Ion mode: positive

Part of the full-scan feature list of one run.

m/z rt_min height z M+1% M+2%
186.969 2.74 1.9e1 - - -
115.966 2.74 1.1e1 - - -
132.106 2.74 6.0e0 - - -
157.038 2.75 4.1e0 - - -
112.017 2.77 6.2e0 - - -
183.986 2.77 6.1e0 - - -
100.510 2.78 6.1e0 - - -
153.014 2.78 5.1e0 - - -
149.960 2.80 7.1e0 - - -
155.007 2.82 2.8e1 - - -
116.974 2.84 5.1e0 - - -
107.081 2.84 5.1e0 - - -
259.051 2.85 1.7e1 - - -
102.097 2.86 2.4e1 - - -
100.010 2.90 4.1e0 - - -
199.021 2.90 4.1e0 - - -
235.156 2.91 1.4e1 - - -
172.002 2.91 6.1e0 - - -
169.982 2.91 6.1e0 - - -
155.008 2.92 3.3e1 - - -
116.073 2.92 4.1e0 - - -
112.962 2.93 9.1e0 - - -
159.976 2.93 4.1e0 - - -
243.143 2.94 3.3e1 - - -
186.966 2.94 2.0e1 - - -
102.017 2.95 6.1e0 - - -
107.074 2.96 5.1e0 - - -
171.993 2.96 4.1e0 - - -
139.970 2.97 1.1e1 - - -
142.965 2.97 1.1e1 - - -
189.068 2.98 5.7e0 - - -
131.971 2.98 5.1e0 - - -
128.957 2.98 3.7e1 - - -
145.937 2.99 1.0e1 - - -
275.901 2.99 4.1e0 - - -
146.067 3.02 2.6e1 - - -
126.966 3.03 6.1e0 - - -
157.103 3.03 4.1e0 - - -
139.962 3.03 4.1e0 - - -
114.974 3.04 1.1e1 - - -
